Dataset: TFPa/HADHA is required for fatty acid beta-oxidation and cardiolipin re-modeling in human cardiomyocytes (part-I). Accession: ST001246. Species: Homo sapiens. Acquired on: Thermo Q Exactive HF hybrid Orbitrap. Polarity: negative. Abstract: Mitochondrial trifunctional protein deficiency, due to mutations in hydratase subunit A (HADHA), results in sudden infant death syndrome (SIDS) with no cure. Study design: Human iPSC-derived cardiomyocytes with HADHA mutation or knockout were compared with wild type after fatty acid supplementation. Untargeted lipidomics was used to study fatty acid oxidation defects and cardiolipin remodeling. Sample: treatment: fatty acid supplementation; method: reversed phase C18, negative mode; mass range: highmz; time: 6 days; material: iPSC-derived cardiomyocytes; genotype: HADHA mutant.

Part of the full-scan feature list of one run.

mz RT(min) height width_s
1922.395 4.95 8.3e4 4
1637.158 4.95 3.6e4 4
1948.408 4.95 3.5e4 4
1778.719 4.95 3.3e4 2
1546.340 4.95 2.1e4 2
1401.447 4.96 4.0e4 2
1466.121 4.96 2.6e4 2
1399.938 4.96 4.2e4 2
1922.899 4.96 6.5e4 4
1478.024 4.96 6.3e4 3
1400.944 4.96 6.1e4 3
1923.400 4.96 5.9e4 3
1629.116 4.96 5.9e4 5
1653.120 4.96 1.6e4 2
1589.093 4.97 1.1e5 3
1424.023 4.97 9.8e4 3
1474.036 4.97 5.1e4 3
1299.778 4.97 4.5e4 3
1249.855 4.97 1.6e4 3
1603.145 4.98 7.8e4 4
1499.848 4.98 4.9e4 3
1363.935 4.98 3.6e4 4
1451.031 4.98 3.2e4 3
1495.066 4.98 3.2e4 3
1682.153 4.98 2.8e4 4
1397.078 4.98 2.7e4 3
1397.999 4.98 2.4e4 3
1413.447 4.98 2.3e4 3
1669.137 4.98 1.9e4 3
1936.911 4.98 1.8e4 2
1501.365 4.98 1.8e4 3
1289.749 4.98 1.5e4 2
1561.063 4.98 8.1e4 2
1500.300 4.98 6.8e4 3
1640.124 4.98 4.4e4 3
1247.799 4.98 4.3e4 3
1481.077 4.99 8.1e4 3
1616.104 4.99 8.0e4 4
1948.913 4.99 4.2e4 2
1494.064 4.99 4.1e4 3
